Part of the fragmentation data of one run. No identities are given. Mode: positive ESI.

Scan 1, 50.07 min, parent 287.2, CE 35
197.0 -- 4
198.6 -- 13
205.1 -- 10
207.5 -- 22
242.0 -- 5
242.9 -- 9
243.8 -- 8
244.8 -- 70
245.8 -- 100
246.9 -- 11
250.1 -- 6
256.1 -- 7
258.8 -- 8
260.0 -- 5
261.7 -- 3
262.9 -- 5
263.6 -- 19
265.1 -- 66
265.9 -- 72
266.6 -- 41
267.8 -- 19
269.0 -- 13
274.1 -- 31
275.0 -- 9
275.8 -- 20
276.9 -- 4
278.0 -- 3
285.1 -- 4

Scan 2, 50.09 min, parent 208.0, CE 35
123.0 -- 3
133.1 -- 6
145.1 -- 5
151.1 -- 11
166.2 -- 15
166.9 -- 100
187.2 -- 4

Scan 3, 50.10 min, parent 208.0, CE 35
89.1 -- 5
133.1 -- 8
145.1 -- 5
151.1 -- 17
166.2 -- 38
166.9 -- 100
168.0 -- 4
187.2 -- 7
188.0 -- 6
196.2 -- 5
197.0 -- 3

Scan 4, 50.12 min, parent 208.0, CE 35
89.0 -- 6
133.1 -- 10
145.2 -- 6
151.1 -- 28
165.3 -- 4
166.1 -- 63
166.8 -- 100
167.9 -- 19
183.7 -- 5
184.8 -- 5
186.2 -- 10
187.3 -- 19
188.1 -- 12
189.1 -- 4
196.2 -- 14
197.1 -- 10

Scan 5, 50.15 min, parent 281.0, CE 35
239.8 -- 100
257.7 -- 6

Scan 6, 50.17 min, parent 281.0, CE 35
239.8 -- 100
257.5 -- 8

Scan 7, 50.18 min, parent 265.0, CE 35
223.9 -- 100
225.0 -- 24
241.8 -- 22
242.7 -- 5

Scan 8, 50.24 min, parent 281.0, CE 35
239.8 -- 100
257.5 -- 9

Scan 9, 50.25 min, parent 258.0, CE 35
199.0 -- 19
213.0 -- 4
215.0 -- 11
215.9 -- 25
216.9 -- 22
217.9 -- 9
233.8 -- 4
235.0 -- 4
235.9 -- 7
236.8 -- 6
237.6 -- 7
239.2 -- 20
239.8 -- 100
245.2 -- 4
257.8 -- 6

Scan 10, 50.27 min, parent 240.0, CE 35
198.9 -- 100
200.0 -- 13
216.7 -- 15

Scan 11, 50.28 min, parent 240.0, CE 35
199.0 -- 100
200.0 -- 14
216.7 -- 14

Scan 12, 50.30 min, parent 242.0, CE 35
182.9 -- 4
199.0 -- 4
200.0 -- 17
201.0 -- 25
201.9 -- 4
217.8 -- 3
218.7 -- 3
223.9 -- 100
225.0 -- 10
241.8 -- 10

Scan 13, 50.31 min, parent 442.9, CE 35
214.9 -- 13
328.9 -- 100
329.9 -- 16
345.9 -- 3
346.5 -- 13
396.0 -- 3
399.9 -- 5
400.8 -- 14
401.8 -- 7
418.5 -- 5
419.3 -- 4
420.1 -- 4
420.9 -- 3
430.0 -- 4

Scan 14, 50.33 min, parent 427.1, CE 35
198.9 -- 14
261.0 -- 32
265.1 -- 7
290.8 -- 5
312.9 -- 100
313.9 -- 26
314.9 -- 5
320.8 -- 43
321.9 -- 5
329.9 -- 4
330.6 -- 24
331.7 -- 6
332.8 -- 12
350.7 -- 20
380.4 -- 6
381.0 -- 37
382.1 -- 7
382.9 -- 7
384.2 -- 5
384.9 -- 26
385.9 -- 11
402.3 -- 11
403.0 -- 9
403.9 -- 5
405.1 -- 4
406.1 -- 4
406.9 -- 3
413.6 -- 4

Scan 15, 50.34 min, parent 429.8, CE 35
198.9 -- 7
311.9 -- 7
312.9 -- 32
313.9 -- 44
314.9 -- 45
315.8 -- 55
316.9 -- 12
329.8 -- 45
330.9 -- 15
332.0 -- 9
332.7 -- 6
333.5 -- 6
356.9 -- 33
357.8 -- 21
358.8 -- 10
374.6 -- 7
381.9 -- 7
382.9 -- 10
384.0 -- 10
384.9 -- 100
385.9 -- 35
386.9 -- 19
402.5 -- 27
403.5 -- 6
404.6 -- 6
406.7 -- 6
407.9 -- 5
411.1 -- 6

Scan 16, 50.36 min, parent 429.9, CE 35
301.8 -- 7
312.9 -- 32
313.9 -- 42
315.0 -- 48
315.9 -- 60
316.9 -- 16
329.3 -- 8
329.9 -- 45
330.9 -- 17
331.6 -- 11
332.6 -- 11
333.6 -- 9
341.0 -- 22
342.1 -- 7
356.9 -- 31
357.8 -- 28
358.7 -- 11
374.6 -- 7
381.9 -- 7
382.9 -- 14
383.9 -- 11
384.8 -- 100
385.8 -- 40
386.9 -- 8
402.0 -- 9
402.6 -- 21
403.6 -- 10
413.2 -- 7

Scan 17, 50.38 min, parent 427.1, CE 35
198.9 -- 11
261.0 -- 29
265.0 -- 6
273.0 -- 3
291.0 -- 4
312.9 -- 100
313.9 -- 27
320.9 -- 42
322.0 -- 4
330.5 -- 21
331.6 -- 4
332.8 -- 11
350.8 -- 18
380.4 -- 10
381.0 -- 34
381.9 -- 5
382.9 -- 7
384.4 -- 9
385.0 -- 15
386.0 -- 6
402.7 -- 10
403.5 -- 5

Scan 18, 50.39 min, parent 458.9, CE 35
214.9 -- 6
328.9 -- 8
343.8 -- 3
344.8 -- 100
345.9 -- 7
361.7 -- 4
362.4 -- 7
398.9 -- 7
413.1 -- 4
416.9 -- 4
434.2 -- 6
435.1 -- 4
436.0 -- 4
443.6 -- 3

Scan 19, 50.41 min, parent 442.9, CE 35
215.0 -- 15
312.9 -- 3
328.3 -- 5
328.9 -- 100
329.9 -- 18
346.4 -- 17
396.9 -- 4
399.8 -- 4
400.8 -- 6
401.8 -- 4
419.2 -- 5
420.1 -- 3
423.0 -- 3

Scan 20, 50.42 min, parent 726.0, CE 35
588.8 -- 17
594.8 -- 12
610.7 -- 14
611.9 -- 16
613.0 -- 18
634.1 -- 14
664.8 -- 13
677.8 -- 16
678.7 -- 49
679.7 -- 38
680.7 -- 27
682.4 -- 28
688.6 -- 16
692.3 -- 12
693.6 -- 47
694.6 -- 43
695.7 -- 18
697.9 -- 15
700.5 -- 20
701.5 -- 100
702.6 -- 76
703.8 -- 33
707.6 -- 27
708.6 -- 30
709.9 -- 48
711.2 -- 26
712.7 -- 15
714.8 -- 14

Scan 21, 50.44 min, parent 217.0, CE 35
198.9 -- 100
200.0 -- 6
216.7 -- 8

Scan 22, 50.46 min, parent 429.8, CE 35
199.1 -- 7
301.9 -- 8
312.9 -- 40
313.9 -- 49
314.9 -- 46
315.9 -- 58
316.9 -- 15
321.9 -- 7
329.8 -- 52
330.8 -- 24
331.7 -- 8
332.6 -- 11
333.6 -- 11
341.0 -- 38
342.1 -- 10
356.9 -- 32
357.9 -- 27
358.9 -- 10
382.0 -- 9
383.0 -- 14
383.9 -- 9
384.9 -- 100
385.8 -- 40
386.8 -- 5
402.6 -- 22
403.6 -- 8
405.1 -- 7
406.0 -- 7

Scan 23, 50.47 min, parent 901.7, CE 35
639.7 -- 9
671.4 -- 9
672.7 -- 9
784.4 -- 16
785.7 -- 51
786.7 -- 100
787.7 -- 25
788.7 -- 18
822.9 -- 10
839.9 -- 17
845.2 -- 22
853.6 -- 28
854.6 -- 38
855.6 -- 21
862.9 -- 12
865.9 -- 15
867.0 -- 13
867.9 -- 10
869.1 -- 11
870.4 -- 11
873.3 -- 13
876.4 -- 29
877.1 -- 12
878.2 -- 34
879.2 -- 13
881.1 -- 20
884.6 -- 21
885.7 -- 15

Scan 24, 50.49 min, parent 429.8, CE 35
199.0 -- 7
301.8 -- 6
312.9 -- 36
313.9 -- 48
314.9 -- 44
315.8 -- 62
316.8 -- 13
322.0 -- 7
329.8 -- 44
330.7 -- 22
331.9 -- 12
340.9 -- 11
356.9 -- 29
357.8 -- 27
375.2 -- 8
382.1 -- 7
383.0 -- 12
384.0 -- 13
384.9 -- 100
386.0 -- 38
386.8 -- 11
401.8 -- 12
402.6 -- 23
403.6 -- 10
405.5 -- 6
406.5 -- 6
408.2 -- 9
413.1 -- 10

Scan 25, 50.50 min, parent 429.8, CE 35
301.9 -- 10
313.0 -- 40
314.0 -- 44
315.0 -- 56
315.9 -- 63
316.9 -- 23
329.1 -- 12
329.9 -- 56
330.8 -- 23
331.7 -- 14
333.7 -- 10
341.0 -- 27
342.0 -- 9
356.9 -- 35
357.8 -- 24
358.8 -- 17
382.0 -- 12
383.0 -- 17
383.9 -- 12
384.9 -- 100
385.9 -- 45
386.9 -- 16
388.3 -- 11
401.9 -- 10
402.6 -- 28
404.8 -- 9
411.5 -- 13
419.8 -- 11

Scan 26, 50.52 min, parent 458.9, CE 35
215.0 -- 7
312.9 -- 4
329.0 -- 7
344.8 -- 100
345.8 -- 6
347.0 -- 3
362.3 -- 11
398.9 -- 4
413.0 -- 4
416.8 -- 4
434.1 -- 3
434.9 -- 6
435.6 -- 3
436.2 -- 6
439.9 -- 4
443.6 -- 3
446.0 -- 3

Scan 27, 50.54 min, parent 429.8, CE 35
199.0 -- 9
301.8 -- 10
312.9 -- 38
314.0 -- 53
314.9 -- 52
315.9 -- 71
316.9 -- 16
329.9 -- 51
330.9 -- 16
331.7 -- 11
332.6 -- 12
333.7 -- 10
341.1 -- 32
342.0 -- 10
343.1 -- 7
357.0 -- 35
357.9 -- 21
358.8 -- 16
381.9 -- 9
382.9 -- 14
384.2 -- 16
384.9 -- 100
385.8 -- 41
386.9 -- 7
402.1 -- 12
402.8 -- 24
403.7 -- 7
406.8 -- 8

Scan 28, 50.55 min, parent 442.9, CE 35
215.0 -- 15
312.9 -- 4
328.9 -- 100
329.9 -- 19
345.8 -- 4
346.4 -- 13
347.5 -- 3
395.0 -- 3
396.0 -- 6
396.9 -- 5
397.8 -- 5
399.9 -- 6
400.8 -- 8
418.0 -- 3
418.9 -- 8
420.2 -- 6
421.9 -- 4
425.0 -- 3
428.2 -- 3

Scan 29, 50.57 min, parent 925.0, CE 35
679.4 -- 13
692.7 -- 13
808.1 -- 34
808.8 -- 26
809.8 -- 44
810.8 -- 27
815.8 -- 19
856.1 -- 22
866.6 -- 20
870.4 -- 18
876.5 -- 24
877.3 -- 29
878.1 -- 100
878.8 -- 20
882.1 -- 16
884.6 -- 18
886.5 -- 19
887.9 -- 22
892.5 -- 38
893.9 -- 63
900.0 -- 29
901.0 -- 17
901.7 -- 31
902.5 -- 33
903.3 -- 29
907.0 -- 21
907.8 -- 41
908.6 -- 19

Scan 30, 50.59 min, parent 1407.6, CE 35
530.0 -- 47
575.1 -- 8
660.2 -- 11
978.6 -- 9
1068.9 -- 7
1182.3 -- 12
1298.5 -- 32
1303.6 -- 13
1306.1 -- 25
1323.3 -- 9
1325.0 -- 22
1326.6 -- 12
1328.4 -- 13
1334.1 -- 100
1337.1 -- 6
1342.0 -- 40
1350.0 -- 38
1353.3 -- 58
1357.2 -- 20
1358.2 -- 8
1359.1 -- 23
1359.9 -- 12
1361.0 -- 28
1375.1 -- 64
1376.9 -- 38
1378.1 -- 10
1390.3 -- 16
1407.4 -- 15

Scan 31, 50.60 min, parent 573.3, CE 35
442.9 -- 6
458.8 -- 100
459.8 -- 26
460.8 -- 15
475.6 -- 5
525.8 -- 14
526.9 -- 7
527.8 -- 4
548.6 -- 6
549.5 -- 7
550.6 -- 4
551.5 -- 4
556.6 -- 5
557.7 -- 4
559.7 -- 3

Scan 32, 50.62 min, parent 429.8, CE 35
302.0 -- 6
312.9 -- 34
313.9 -- 38
314.9 -- 48
315.9 -- 51
317.0 -- 18
321.8 -- 6
329.2 -- 7
329.9 -- 35
330.8 -- 21
331.8 -- 13
332.6 -- 9
333.6 -- 8
341.0 -- 19
342.0 -- 7
347.6 -- 6
356.9 -- 26
357.9 -- 25
358.8 -- 10
381.9 -- 6
382.9 -- 8
383.9 -- 9
384.9 -- 100
385.8 -- 23
386.8 -- 16
400.9 -- 6
402.0 -- 9
402.6 -- 19

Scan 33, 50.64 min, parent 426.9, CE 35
199.0 -- 11
261.0 -- 33
265.0 -- 8
290.9 -- 6
312.9 -- 100
313.9 -- 25
320.8 -- 41
321.9 -- 6
327.9 -- 4
330.0 -- 4
330.6 -- 17
331.6 -- 4
332.8 -- 11
350.7 -- 20
379.1 -- 4
380.9 -- 45
382.0 -- 7
382.9 -- 8
384.9 -- 15
385.8 -- 4
398.1 -- 4
402.0 -- 5
402.6 -- 8
403.4 -- 7
404.2 -- 5
409.1 -- 4
416.5 -- 3
418.5 -- 5

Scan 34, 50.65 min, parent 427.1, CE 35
199.0 -- 12
261.0 -- 28
265.0 -- 5
290.9 -- 3
312.9 -- 100
314.0 -- 27
315.0 -- 6
320.8 -- 41
321.9 -- 5
330.5 -- 18
331.5 -- 5
332.7 -- 11
350.7 -- 20
354.0 -- 4
379.1 -- 3
380.8 -- 43
381.9 -- 5
382.8 -- 5
383.9 -- 4
384.8 -- 10
385.8 -- 7
402.1 -- 4
403.1 -- 11
404.0 -- 5
405.0 -- 3
408.9 -- 4
411.0 -- 4
417.0 -- 3

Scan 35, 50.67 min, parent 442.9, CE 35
214.9 -- 15
328.9 -- 100
329.9 -- 19
346.4 -- 15
395.2 -- 3
396.0 -- 3
396.8 -- 3
399.9 -- 4
400.8 -- 3
418.3 -- 5
419.2 -- 4
421.1 -- 4
424.4 -- 3

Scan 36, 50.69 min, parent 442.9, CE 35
214.9 -- 14
328.8 -- 100
329.8 -- 19
345.9 -- 6
346.6 -- 14
394.9 -- 4
396.0 -- 4
397.0 -- 4
398.9 -- 4
399.9 -- 3
400.8 -- 3
418.1 -- 5
419.2 -- 5
420.2 -- 3
425.1 -- 4

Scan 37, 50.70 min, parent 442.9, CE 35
214.9 -- 12
328.9 -- 100
329.9 -- 16
346.4 -- 16
395.9 -- 3
396.9 -- 3
398.8 -- 3
399.9 -- 4
400.9 -- 4
418.1 -- 5
419.1 -- 6
427.7 -- 4

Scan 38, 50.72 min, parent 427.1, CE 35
198.9 -- 10
261.0 -- 32
265.1 -- 6
290.8 -- 3
312.8 -- 100
313.9 -- 26
314.9 -- 8
320.8 -- 43
321.9 -- 4
327.6 -- 3
330.0 -- 7
330.6 -- 17
331.7 -- 7
332.8 -- 14
350.8 -- 19
354.9 -- 5
380.1 -- 7
381.0 -- 34
381.9 -- 8
383.0 -- 8
383.9 -- 4
385.0 -- 15
397.1 -- 3
402.7 -- 13
404.0 -- 10
412.7 -- 4
417.2 -- 6
418.8 -- 5

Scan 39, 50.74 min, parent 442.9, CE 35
215.0 -- 13
328.8 -- 100
329.8 -- 16
346.0 -- 8
346.6 -- 11
396.0 -- 3
397.1 -- 3
399.9 -- 4
400.9 -- 4
428.3 -- 3

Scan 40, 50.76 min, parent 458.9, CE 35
215.0 -- 6
328.9 -- 10
344.9 -- 100
345.9 -- 5
361.6 -- 4
362.3 -- 10
398.9 -- 6
413.0 -- 5
413.9 -- 4
416.8 -- 4
434.5 -- 9
435.4 -- 4
445.3 -- 4

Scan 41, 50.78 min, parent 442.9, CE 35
215.0 -- 13
328.9 -- 100
329.9 -- 17
346.4 -- 15
395.9 -- 3
400.0 -- 3
419.1 -- 6

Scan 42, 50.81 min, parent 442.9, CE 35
215.0 -- 13
328.9 -- 100
329.9 -- 16
330.9 -- 3
345.8 -- 3
346.4 -- 12
399.8 -- 4
400.9 -- 4
418.7 -- 5
419.8 -- 4

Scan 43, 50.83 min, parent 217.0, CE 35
198.9 -- 100
199.9 -- 7
216.7 -- 8

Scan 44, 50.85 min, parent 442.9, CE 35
214.9 -- 14
328.8 -- 100
329.8 -- 18
346.4 -- 16
347.5 -- 4
396.9 -- 5
399.9 -- 5
418.2 -- 5
418.9 -- 3
420.2 -- 3
424.9 -- 3

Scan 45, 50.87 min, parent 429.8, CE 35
301.8 -- 8
313.0 -- 34
313.9 -- 34
314.9 -- 44
315.9 -- 40
317.0 -- 21
321.8 -- 6
329.8 -- 45
330.8 -- 20
332.7 -- 8
341.0 -- 46
342.1 -- 18
343.0 -- 10
356.9 -- 24
357.9 -- 29
358.8 -- 18
382.2 -- 9
383.0 -- 9
384.8 -- 100
385.8 -- 29
386.8 -- 13
402.1 -- 12
402.8 -- 21
405.6 -- 8
406.8 -- 9
410.8 -- 6
411.9 -- 7
412.9 -- 7

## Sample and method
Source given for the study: Arabidopsis thaliana
Mass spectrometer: LTQ-FT (Thermo Fisher Scientific)
Sample: organism: Arabidopsis thaliana; tissue: culture cell; ecotype: T87
Project: Arabidopsis thaliana T87 culture cell metabolite analysis
